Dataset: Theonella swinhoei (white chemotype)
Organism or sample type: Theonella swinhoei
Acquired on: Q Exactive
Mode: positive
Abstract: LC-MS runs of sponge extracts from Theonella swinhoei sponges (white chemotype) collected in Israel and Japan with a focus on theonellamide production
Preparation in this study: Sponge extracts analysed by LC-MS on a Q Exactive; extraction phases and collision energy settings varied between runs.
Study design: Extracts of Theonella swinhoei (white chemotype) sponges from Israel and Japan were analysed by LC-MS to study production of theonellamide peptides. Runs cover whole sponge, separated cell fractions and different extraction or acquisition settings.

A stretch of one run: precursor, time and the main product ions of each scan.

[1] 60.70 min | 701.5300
```
(157.122 38),
(159.138 10),
(175.133 100),
(176.136 10),
(227.200 28),
(233.175 50),
(234.178 8),
(283.264 7),
(291.216 12),
(307.263 6),
(331.208 6),
(389.251 16),
(447.292 21),
(505.334 25),
(563.376 22),
(564.380 7),
(621.418 26),
(622.421 8),
(679.459 26),
(680.462 9),
(699.477 30),
(699.977 31)
```

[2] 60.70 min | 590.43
```
(175.133 100),
(176.136 13),
(233.175 43),
(247.205 9),
(260.136 8),
(278.284 34),
(280.263 8),
(290.284 32),
(291.230 10),
(294.279 20),
(304.299 22),
(309.227 9),
(310.310 21),
(313.272 17),
(314.277 15),
(315.279 10),
(325.273 18),
(413.266 10),
(447.292 9),
(553.509 19),
(563.376 10),
(588.514 11)
```

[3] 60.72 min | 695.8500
```
(157.122 41),
(159.138 8),
(175.133 100),
(176.136 10),
(233.174 47),
(249.147 7),
(251.185 6),
(259.243 6),
(291.216 9),
(309.226 8),
(313.198 6),
(331.210 8),
(363.288 7),
(389.250 21),
(447.292 26),
(505.335 27),
(563.376 24),
(583.429 13),
(621.417 25),
(622.419 9),
(679.458 24),
(680.462 7)
```

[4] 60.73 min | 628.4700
```
(133.086 3),
(135.117 4),
(137.133 3),
(149.023 6),
(157.122 10),
(175.133 22),
(227.200 100),
(228.204 17),
(233.174 10),
(299.257 4),
(311.258 6),
(313.273 30),
(314.276 4),
(325.273 8),
(327.289 34),
(328.292 5),
(549.491 5),
(550.492 2),
(551.502 7),
(563.503 24),
(564.506 13),
(565.519 12)
```

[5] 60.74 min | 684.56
```
(149.132 10),
(151.148 9),
(157.122 13),
(163.148 8),
(165.164 11),
(175.133 33),
(177.164 62),
(178.167 10),
(179.180 9),
(189.164 23),
(205.195 18),
(233.175 16),
(259.242 81),
(260.245 18),
(261.257 37),
(359.028 10),
(361.273 19),
(363.289 100),
(364.292 23),
(555.398 7),
(649.519 18),
(650.521 10)
```

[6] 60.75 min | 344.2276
```
(57.071 3),
(69.071 1),
(71.086 3),
(73.065 1),
(81.071 2),
(85.102 1),
(87.045 4),
(89.060 100),
(90.064 4),
(91.055 1),
(95.086 2),
(96.081 2),
(98.985 45),
(107.071 2),
(114.092 1),
(116.144 3),
(116.995 1),
(133.086 39),
(134.089 3),
(174.992 6),
(176.989 1),
(177.112 4)
```

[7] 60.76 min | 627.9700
```
(133.086 3),
(149.023 14),
(157.122 15),
(159.138 4),
(175.133 34),
(176.136 4),
(225.043 2),
(227.200 100),
(228.204 15),
(233.175 15),
(234.178 2),
(251.184 2),
(291.217 3),
(313.274 5),
(327.288 4),
(389.251 3),
(447.291 4),
(505.334 4),
(563.376 5),
(563.500 2),
(621.417 5),
(622.420 2)
```

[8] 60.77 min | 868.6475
```
(133.086 5),
(149.023 4),
(157.122 23),
(175.133 50),
(176.136 4),
(184.073 7),
(191.144 4),
(225.043 4),
(227.200 7),
(233.175 21),
(255.231 4),
(299.060 5),
(307.264 4),
(355.070 4),
(389.251 6),
(456.399 5),
(505.331 5),
(563.379 4),
(621.415 13),
(737.504 5),
(865.749 27),
(866.757 100)
```

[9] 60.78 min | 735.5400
```
(157.122 17),
(159.138 4),
(175.133 41),
(176.136 4),
(184.073 100),
(185.077 7),
(227.200 7),
(233.174 21),
(251.184 3),
(255.232 3),
(291.216 4),
(307.263 3),
(309.226 3),
(389.251 5),
(447.292 6),
(505.334 7),
(563.377 8),
(605.376 10),
(606.378 5),
(621.418 8),
(679.459 9),
(680.464 3)
```

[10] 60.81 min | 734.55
```
(157.122 21),
(159.138 6),
(168.079 6),
(175.133 58),
(176.137 6),
(184.074 100),
(185.077 6),
(227.201 8),
(233.175 28),
(234.178 4),
(251.185 4),
(255.232 4),
(291.216 6),
(309.227 4),
(313.274 10),
(495.266 5),
(549.488 6),
(551.504 8),
(605.376 23),
(606.379 11),
(621.418 5),
(679.461 4)
```

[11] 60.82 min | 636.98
```
(133.086 8),
(149.023 18),
(157.122 41),
(159.138 9),
(171.102 6),
(173.117 6),
(175.133 100),
(176.136 10),
(231.159 5),
(233.175 46),
(234.178 6),
(251.185 7),
(291.215 9),
(309.227 8),
(311.293 6),
(339.289 6),
(367.269 9),
(389.251 13),
(447.293 17),
(505.335 15),
(563.376 14),
(621.418 14)
```

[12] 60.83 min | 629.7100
```
(133.086 2),
(147.102 2),
(149.023 8),
(157.122 7),
(159.138 2),
(175.133 18),
(176.136 2),
(199.169 2),
(225.043 1),
(227.200 100),
(228.204 19),
(229.206 2),
(233.174 8),
(291.216 2),
(313.274 2),
(327.289 2),
(389.251 2),
(413.266 2),
(447.293 2),
(505.334 2),
(563.376 2),
(621.418 2)
```

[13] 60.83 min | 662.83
```
(157.122 3),
(175.133 8),
(227.200 2),
(233.174 4),
(270.315 3),
(313.273 6),
(314.276 2),
(327.077 1),
(383.140 8),
(384.143 1),
(439.203 37),
(440.206 10),
(447.292 2),
(495.266 100),
(496.269 32),
(505.333 2),
(551.328 19),
(552.332 8),
(563.375 2),
(607.391 2),
(608.395 1),
(621.419 2)
```

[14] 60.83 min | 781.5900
```
(175.133 100),
(176.136 12),
(184.073 14),
(227.200 31),
(233.175 44),
(255.232 15),
(291.216 14),
(299.061 8),
(301.140 11),
(307.262 10),
(309.226 8),
(389.251 12),
(393.297 95),
(413.266 47),
(447.292 17),
(495.265 23),
(505.333 18),
(551.327 12),
(563.376 20),
(621.418 19),
(679.460 21),
(737.501 18)
```

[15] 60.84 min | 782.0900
```
(175.133 95),
(176.136 11),
(184.073 17),
(227.201 22),
(233.175 44),
(255.232 12),
(291.216 9),
(299.062 8),
(301.141 11),
(309.279 9),
(389.250 18),
(393.297 100),
(413.266 43),
(447.292 31),
(495.265 24),
(496.267 9),
(505.334 27),
(551.329 13),
(563.377 29),
(621.418 30),
(679.459 31),
(737.501 31)
```

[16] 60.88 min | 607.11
```
(133.086 13),
(157.122 50),
(159.138 9),
(175.133 100),
(176.136 9),
(233.175 41),
(251.185 7),
(290.284 16),
(291.217 8),
(292.299 9),
(294.279 22),
(309.227 7),
(325.273 13),
(327.289 9),
(339.289 7),
(354.336 24),
(367.269 8),
(389.250 6),
(447.293 9),
(505.335 8),
(563.377 9),
(605.511 10)
```

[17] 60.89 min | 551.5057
```
(55.055 6),
(57.034 20),
(57.071 28),
(59.050 100),
(60.053 4),
(67.055 13),
(69.071 21),
(71.086 24),
(81.071 31),
(83.086 21),
(85.102 16),
(87.045 17),
(89.060 5),
(95.086 38),
(97.102 13),
(99.081 8),
(109.102 21),
(111.117 5),
(115.076 8),
(117.091 15),
(121.101 5),
(123.117 10)
```

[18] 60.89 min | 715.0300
```
(157.122 41),
(159.138 10),
(175.133 100),
(176.136 10),
(187.075 10),
(227.200 47),
(233.174 47),
(234.178 6),
(291.216 12),
(309.228 7),
(363.287 6),
(367.269 7),
(447.291 8),
(460.400 15),
(474.417 20),
(475.421 8),
(505.336 9),
(563.378 9),
(605.375 17),
(621.417 10),
(679.462 9),
(712.644 12)
```

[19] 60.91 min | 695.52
```
(149.023 6),
(157.122 39),
(159.138 10),
(173.117 7),
(175.133 100),
(176.136 11),
(177.163 6),
(233.175 45),
(234.178 6),
(291.217 13),
(309.227 8),
(363.289 13),
(367.267 8),
(389.251 15),
(447.293 18),
(505.334 19),
(563.377 17),
(583.429 15),
(584.431 7),
(621.417 19),
(679.461 17),
(693.539 8)
```

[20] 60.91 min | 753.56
```
(157.122 39),
(159.138 10),
(175.133 100),
(176.136 12),
(215.163 7),
(225.043 7),
(227.200 16),
(233.174 51),
(234.178 8),
(291.216 11),
(299.061 7),
(307.263 6),
(309.226 8),
(367.269 7),
(389.251 19),
(447.292 23),
(495.265 6),
(505.334 23),
(563.376 22),
(621.418 23),
(679.460 23),
(737.502 21)
```

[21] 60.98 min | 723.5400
```
(157.122 47),
(159.138 10),
(175.133 100),
(176.136 12),
(184.073 10),
(233.175 49),
(251.184 6),
(291.214 9),
(299.061 6),
(309.227 8),
(367.268 9),
(389.251 12),
(447.293 19),
(474.415 87),
(475.418 21),
(486.419 7),
(495.265 11),
(505.334 20),
(563.377 17),
(621.417 20),
(679.459 21),
(680.463 8)
```

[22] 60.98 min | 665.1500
```
(157.122 35),
(175.133 75),
(177.164 19),
(233.174 36),
(259.242 44),
(306.278 11),
(359.028 14),
(361.272 9),
(363.289 63),
(439.202 43),
(440.206 18),
(447.293 10),
(495.266 100),
(496.268 48),
(497.269 10),
(505.335 11),
(551.330 16),
(552.333 9),
(555.395 15),
(563.375 9),
(621.416 12),
(649.517 11)
```

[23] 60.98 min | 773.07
```
(168.078 4),
(175.133 27),
(176.136 3),
(184.073 100),
(185.077 3),
(191.143 2),
(225.043 3),
(233.175 15),
(251.185 2),
(285.009 3),
(291.216 4),
(299.061 4),
(307.262 2),
(309.226 2),
(355.070 3),
(359.027 3),
(367.269 2),
(447.294 2),
(505.333 2),
(621.420 2),
(679.458 3),
(737.505 3)
```

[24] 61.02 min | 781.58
```
(175.133 100),
(176.136 11),
(184.074 9),
(225.043 6),
(227.200 8),
(233.174 45),
(234.178 6),
(251.185 6),
(291.216 11),
(299.061 9),
(307.263 10),
(309.226 7),
(367.269 8),
(389.250 10),
(447.293 15),
(505.334 14),
(509.457 8),
(523.471 8),
(563.377 16),
(621.418 17),
(679.459 16),
(737.502 17)
```

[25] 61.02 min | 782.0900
```
(175.133 100),
(176.136 10),
(184.073 9),
(225.043 7),
(227.200 7),
(233.175 45),
(234.178 7),
(291.216 12),
(299.062 8),
(307.262 10),
(309.227 8),
(367.268 7),
(389.251 17),
(447.292 18),
(505.335 23),
(509.457 7),
(523.472 7),
(563.377 20),
(621.418 22),
(679.459 21),
(737.502 22),
(738.501 7)
```

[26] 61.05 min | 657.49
```
(157.122 43),
(159.138 11),
(173.117 6),
(175.133 100),
(176.136 12),
(197.081 17),
(215.164 6),
(225.042 7),
(227.200 11),
(233.175 45),
(291.216 9),
(299.062 6),
(309.227 6),
(313.273 10),
(327.288 11),
(355.318 7),
(367.267 8),
(389.249 9),
(447.290 8),
(505.334 9),
(563.376 7),
(621.417 9)
```

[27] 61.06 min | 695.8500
```
(157.122 40),
(159.138 9),
(173.117 6),
(175.133 100),
(176.136 11),
(225.042 5),
(233.174 48),
(291.216 11),
(309.226 8),
(349.259 5),
(363.288 7),
(367.267 9),
(389.250 16),
(447.292 17),
(505.334 15),
(563.373 17),
(583.427 18),
(584.429 10),
(621.417 16),
(622.425 7),
(679.455 12),
(693.537 5)
```

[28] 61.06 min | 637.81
```
(133.086 7),
(149.023 9),
(157.122 42),
(159.138 10),
(173.117 6),
(175.133 100),
(176.136 10),
(233.174 45),
(234.177 5),
(251.183 7),
(291.216 8),
(309.227 8),
(311.294 7),
(367.269 9),
(389.251 15),
(447.292 19),
(448.296 6),
(505.334 13),
(563.378 15),
(564.380 5),
(565.290 5),
(621.417 13)
```

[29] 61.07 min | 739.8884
```
(157.122 36),
(159.138 9),
(167.056 9),
(175.133 100),
(176.136 10),
(225.043 9),
(233.175 50),
(234.178 7),
(239.095 9),
(283.263 13),
(291.216 12),
(299.061 37),
(309.278 12),
(344.976 9),
(359.028 16),
(389.250 10),
(447.293 14),
(505.335 13),
(563.376 15),
(621.418 14),
(679.460 16),
(737.497 31)
```

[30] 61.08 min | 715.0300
```
(149.132 7),
(157.122 39),
(159.138 8),
(173.117 6),
(175.133 100),
(176.136 10),
(187.075 17),
(225.042 7),
(227.200 23),
(233.175 48),
(255.232 11),
(283.264 32),
(291.216 11),
(311.293 12),
(367.269 7),
(447.292 9),
(474.415 7),
(505.334 8),
(563.377 6),
(605.374 28),
(621.421 12),
(679.458 8)
```

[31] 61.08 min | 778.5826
```
(173.118 1),
(175.133 18),
(183.064 1),
(184.073 100),
(185.077 7),
(186.078 1),
(227.199 2),
(233.174 12),
(285.010 1),
(291.216 2),
(307.265 1),
(313.272 4),
(327.289 1),
(359.028 2),
(505.334 2),
(563.379 1),
(605.379 1),
(621.419 2),
(679.459 2),
(753.748 1)
```

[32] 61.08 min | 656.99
```
(157.122 43),
(158.125 5),
(159.138 10),
(175.133 100),
(176.136 13),
(197.081 4),
(225.042 5),
(227.201 11),
(233.175 50),
(234.178 6),
(251.183 5),
(291.217 10),
(294.279 7),
(309.226 6),
(349.258 4),
(367.268 6),
(389.250 8),
(425.311 5),
(447.296 8),
(505.332 12),
(563.376 10),
(621.417 10)
```

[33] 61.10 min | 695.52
```
(157.122 41),
(159.138 10),
(173.117 6),
(175.133 100),
(176.136 10),
(233.175 47),
(234.178 7),
(251.185 7),
(291.216 11),
(309.227 7),
(363.289 6),
(367.268 9),
(389.251 15),
(425.311 6),
(447.293 18),
(505.334 18),
(563.376 16),
(583.427 20),
(584.430 9),
(621.418 16),
(679.459 15),
(693.537 7)
```

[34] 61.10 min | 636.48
```
(133.086 9),
(135.117 4),
(149.023 8),
(157.122 46),
(158.126 5),
(159.138 9),
(173.118 7),
(175.133 100),
(176.136 10),
(193.143 5),
(215.163 4),
(233.175 45),
(234.178 7),
(251.185 7),
(291.214 10),
(309.227 8),
(311.293 6),
(367.269 8),
(425.311 4),
(505.334 5),
(565.290 5),
(621.415 4)
```

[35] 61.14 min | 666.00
```
(157.122 44),
(175.133 100),
(177.164 17),
(225.042 13),
(233.174 44),
(259.242 33),
(285.009 11),
(294.279 13),
(306.279 12),
(359.028 48),
(361.273 10),
(363.289 47),
(389.250 17),
(439.203 25),
(440.205 11),
(447.292 19),
(495.266 50),
(496.269 34),
(505.334 19),
(563.378 16),
(621.419 18),
(649.517 10)
```

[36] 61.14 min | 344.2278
```
(57.071 2),
(69.071 2),
(71.086 2),
(74.061 1),
(76.076 1),
(81.070 1),
(83.086 1),
(85.102 1),
(87.045 4),
(89.060 100),
(90.064 4),
(91.055 2),
(95.086 2),
(96.081 2),
(98.985 59),
(116.144 3),
(130.159 1),
(133.086 38),
(134.089 3),
(174.992 7),
(176.989 2),
(177.112 4)
```

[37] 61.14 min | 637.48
```
(133.086 6),
(149.023 10),
(157.122 41),
(159.138 10),
(175.133 100),
(176.136 9),
(233.174 43),
(234.178 6),
(251.186 8),
(291.215 10),
(309.227 8),
(311.293 8),
(313.198 5),
(331.207 6),
(367.268 8),
(389.250 17),
(447.292 25),
(505.334 22),
(563.376 15),
(565.289 6),
(621.418 17),
(622.420 5)
```

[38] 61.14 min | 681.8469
```
(157.122 37),
(159.138 9),
(175.133 100),
(176.136 9),
(177.163 9),
(225.043 8),
(233.175 47),
(259.242 20),
(291.216 12),
(359.028 11),
(363.289 18),
(389.250 10),
(439.203 17),
(447.292 13),
(495.266 85),
(496.269 38),
(505.334 15),
(551.328 35),
(552.332 17),
(563.376 13),
(621.418 14),
(679.459 29)
```

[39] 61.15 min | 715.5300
```
(157.122 39),
(159.138 10),
(175.133 100),
(176.136 10),
(187.075 16),
(227.200 20),
(233.174 46),
(234.178 7),
(255.232 11),
(283.263 35),
(291.216 10),
(311.295 12),
(367.269 7),
(389.250 10),
(447.293 12),
(479.235 14),
(505.335 12),
(549.311 15),
(563.377 10),
(605.375 48),
(621.419 15),
(679.459 14)
```

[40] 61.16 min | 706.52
```
(149.132 6),
(157.122 44),
(159.138 12),
(175.133 100),
(176.136 11),
(184.073 22),
(225.042 8),
(227.200 13),
(233.174 44),
(234.177 6),
(291.214 9),
(299.061 8),
(307.264 8),
(309.226 7),
(313.274 8),
(327.078 6),
(447.292 8),
(495.265 9),
(505.335 7),
(563.373 8),
(621.414 8),
(679.459 9)
```

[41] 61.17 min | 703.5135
```
(157.122 43),
(159.138 10),
(173.117 6),
(175.133 100),
(176.136 12),
(225.043 6),
(233.175 48),
(234.178 9),
(291.215 13),
(299.061 5),
(309.227 7),
(313.274 8),
(389.249 13),
(447.292 18),
(505.334 16),
(506.337 6),
(563.378 18),
(564.380 6),
(621.419 16),
(622.419 6),
(679.460 23),
(680.461 8)
```

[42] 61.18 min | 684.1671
```
(149.023 10),
(149.132 11),
(151.148 16),
(157.122 34),
(165.164 19),
(175.133 80),
(177.164 13),
(179.179 16),
(191.179 12),
(205.195 36),
(233.175 32),
(259.242 19),
(261.257 69),
(359.029 14),
(363.289 100),
(447.294 10),
(505.333 10),
(557.411 48),
(563.376 12),
(621.419 12),
(651.534 28),
(679.458 13)
```

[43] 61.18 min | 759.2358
```
(157.122 9),
(159.138 2),
(168.079 3),
(175.133 22),
(176.136 3),
(184.073 100),
(185.077 4),
(227.200 3),
(233.174 12),
(291.216 3),
(299.061 5),
(307.262 2),
(359.027 3),
(363.288 3),
(389.251 2),
(447.293 3),
(505.335 4),
(563.376 3),
(621.420 4),
(679.457 4),
(737.504 4),
(757.515 4)
```

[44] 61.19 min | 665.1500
```
(157.122 38),
(159.138 9),
(175.133 85),
(176.136 10),
(233.174 39),
(259.242 16),
(291.216 8),
(294.279 10),
(306.279 11),
(359.028 25),
(363.289 19),
(383.140 9),
(439.203 42),
(440.206 16),
(447.293 9),
(495.266 100),
(496.269 44),
(497.272 11),
(505.334 8),
(551.329 17),
(563.376 10),
(621.417 9)
```

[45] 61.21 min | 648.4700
```
(227.200 10),
(231.116 9),
(233.174 100),
(234.178 17),
(251.185 11),
(255.230 12),
(259.242 18),
(283.263 21),
(291.216 23),
(307.261 9),
(309.227 14),
(311.294 10),
(327.290 8),
(349.257 10),
(363.289 12),
(367.268 16),
(389.251 8),
(391.285 14),
(447.291 14),
(505.333 13),
(563.378 14),
(621.417 20)
```

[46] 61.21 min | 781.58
```
(168.079 6),
(173.117 5),
(175.133 100),
(176.136 9),
(184.073 10),
(227.200 6),
(233.174 48),
(234.178 8),
(251.185 6),
(291.216 10),
(299.062 5),
(307.263 7),
(309.227 9),
(367.268 9),
(389.250 8),
(425.310 6),
(447.292 12),
(505.335 11),
(563.376 11),
(621.419 14),
(679.460 13),
(737.502 13)
```

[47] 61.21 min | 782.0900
```
(173.117 7),
(175.133 100),
(176.136 12),
(184.073 11),
(233.175 47),
(234.178 7),
(251.185 7),
(291.217 11),
(307.263 10),
(309.227 6),
(367.269 9),
(389.250 19),
(447.292 26),
(505.334 27),
(506.335 6),
(563.375 24),
(621.419 26),
(622.423 7),
(679.459 29),
(680.463 8),
(737.501 26),
(738.503 8)
```

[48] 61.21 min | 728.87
```
(157.122 39),
(159.138 12),
(160.043 18),
(162.022 21),
(175.133 100),
(176.136 10),
(225.043 10),
(233.174 53),
(251.107 10),
(291.216 14),
(299.061 10),
(307.262 10),
(389.250 9),
(447.292 13),
(474.416 25),
(475.419 12),
(505.332 12),
(563.378 12),
(597.443 9),
(621.417 13),
(679.460 11),
(726.657 11)
```

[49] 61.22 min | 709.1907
```
(157.122 39),
(158.126 5),
(159.138 9),
(173.117 6),
(175.133 100),
(176.136 10),
(227.200 12),
(233.174 47),
(234.178 7),
(251.185 5),
(291.216 11),
(299.061 4),
(307.263 6),
(309.227 6),
(367.269 5),
(440.410 4),
(460.400 19),
(461.404 5),
(541.382 9),
(597.443 32),
(598.446 13),
(679.461 5)
```

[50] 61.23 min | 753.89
```
(157.122 41),
(159.138 9),
(175.133 100),
(176.136 10),
(215.164 5),
(227.201 8),
(233.175 45),
(251.185 5),
(291.216 8),
(309.226 4),
(367.268 7),
(389.250 12),
(447.294 14),
(495.263 8),
(505.333 11),
(551.503 4),
(563.376 11),
(603.493 4),
(605.510 10),
(621.414 13),
(679.460 16),
(737.506 11)
```

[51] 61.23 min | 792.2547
```
(173.118 1),
(175.133 27),
(176.136 3),
(184.073 100),
(185.077 8),
(186.077 1),
(197.081 2),
(225.043 2),
(233.174 12),
(251.186 1),
(278.284 1),
(291.216 2),
(299.062 2),
(307.263 3),
(309.226 2),
(367.268 1),
(447.291 2),
(505.335 2),
(563.376 1),
(621.417 2),
(679.459 2),
(737.498 2)
```

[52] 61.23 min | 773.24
```
(168.079 3),
(173.117 2),
(175.133 32),
(176.136 3),
(184.073 100),
(185.077 3),
(191.143 2),
(225.043 2),
(233.175 15),
(251.183 2),
(285.010 2),
(291.216 4),
(299.061 3),
(307.262 3),
(309.228 2),
(367.269 2),
(447.292 2),
(505.334 2),
(563.373 2),
(621.417 2),
(679.461 2),
(737.495 3)
```

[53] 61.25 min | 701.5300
```
(157.122 36),
(159.138 9),
(173.117 6),
(175.133 100),
(176.136 10),
(227.200 6),
(233.175 51),
(234.178 6),
(251.185 6),
(291.216 12),
(309.227 7),
(367.268 6),
(389.250 13),
(447.293 16),
(505.334 17),
(563.377 16),
(564.379 5),
(621.419 19),
(679.460 20),
(680.464 7),
(699.475 17),
(699.977 16)
```

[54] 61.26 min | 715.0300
```
(157.122 40),
(159.138 10),
(175.133 100),
(176.136 11),
(187.075 15),
(225.043 8),
(227.200 21),
(233.175 49),
(234.178 7),
(251.184 7),
(255.232 6),
(283.263 21),
(291.216 11),
(299.061 13),
(309.226 8),
(367.270 7),
(447.291 9),
(505.334 8),
(563.377 7),
(605.376 12),
(621.419 9),
(679.459 10)
```

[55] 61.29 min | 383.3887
```
(55.055 11),
(57.071 100),
(59.050 12),
(67.055 8),
(69.071 27),
(71.086 89),
(81.070 16),
(83.086 27),
(85.102 47),
(87.044 7),
(89.060 25),
(93.070 7),
(95.086 18),
(97.065 9),
(97.102 19),
(101.060 7),
(103.076 15),
(109.102 11),
(121.101 10),
(135.117 10),
(139.112 7),
(149.132 7)
```

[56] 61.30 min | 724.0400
```
(157.122 41),
(159.138 10),
(173.118 7),
(175.133 100),
(176.136 13),
(225.042 10),
(233.174 49),
(251.185 9),
(291.214 11),
(299.061 10),
(309.226 8),
(313.197 7),
(367.268 7),
(389.251 15),
(447.292 25),
(474.416 15),
(486.416 10),
(505.334 23),
(563.375 24),
(621.419 22),
(679.460 22),
(680.463 8)
```

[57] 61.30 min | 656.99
```
(157.122 42),
(159.138 11),
(173.117 4),
(175.133 100),
(176.136 10),
(227.200 12),
(233.174 47),
(234.179 6),
(251.184 8),
(291.216 9),
(293.225 7),
(299.062 4),
(309.226 6),
(313.274 7),
(325.272 4),
(367.268 7),
(389.249 4),
(447.291 7),
(505.331 9),
(563.378 8),
(563.504 7),
(621.419 8)
```

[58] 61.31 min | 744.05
```
(225.043 27),
(233.174 90),
(285.009 89),
(286.010 26),
(291.216 20),
(299.061 74),
(300.062 31),
(301.058 21),
(307.263 24),
(355.070 100),
(356.070 39),
(357.067 22),
(359.028 68),
(360.028 29),
(361.025 24),
(447.293 24),
(505.333 24),
(563.376 21),
(621.419 20),
(679.460 30),
(737.502 29),
(738.505 17)
```

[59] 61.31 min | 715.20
```
(157.122 43),
(159.138 9),
(173.117 7),
(175.133 100),
(176.136 12),
(187.075 11),
(225.042 7),
(227.200 19),
(233.175 52),
(251.184 7),
(283.263 7),
(291.216 11),
(299.061 8),
(309.226 8),
(356.154 8),
(389.250 8),
(447.293 11),
(505.334 15),
(563.376 13),
(605.376 14),
(621.418 13),
(679.459 14)
```

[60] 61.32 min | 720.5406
```
(157.122 39),
(159.138 10),
(173.117 6),
(175.133 100),
(176.136 9),
(184.073 29),
(233.175 53),
(234.178 6),
(247.206 6),
(251.185 6),
(291.213 13),
(309.227 7),
(367.269 8),
(389.251 12),
(447.292 18),
(505.334 19),
(563.376 19),
(564.381 6),
(621.418 20),
(622.422 6),
(679.460 22),
(680.463 8)
```

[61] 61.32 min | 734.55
```
(157.122 35),
(159.138 9),
(168.078 10),
(175.133 90),
(176.137 9),
(184.073 100),
(185.077 5),
(225.043 6),
(227.201 7),
(233.174 41),
(234.179 5),
(291.216 10),
(299.061 7),
(309.226 6),
(389.253 6),
(447.292 9),
(505.334 12),
(563.376 10),
(605.374 11),
(606.375 6),
(621.417 13),
(679.460 13)
```

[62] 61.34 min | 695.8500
```
(157.122 40),
(175.133 100),
(223.063 24),
(225.043 50),
(226.043 11),
(227.021 9),
(233.175 47),
(285.009 28),
(291.217 11),
(299.061 46),
(300.062 16),
(301.059 11),
(355.070 22),
(359.028 20),
(360.028 9),
(389.251 17),
(447.292 24),
(505.333 18),
(563.376 21),
(583.429 9),
(621.418 19),
(679.459 17)
```

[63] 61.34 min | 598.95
```
(135.117 5),
(137.132 12),
(149.132 3),
(151.148 10),
(157.122 9),
(165.163 2),
(175.133 19),
(233.174 9),
(257.248 3),
(299.061 5),
(299.258 5),
(311.257 3),
(313.273 100),
(314.277 15),
(325.274 57),
(326.277 16),
(327.289 56),
(328.292 5),
(563.503 87),
(564.506 35),
(565.517 63),
(566.520 7)
```
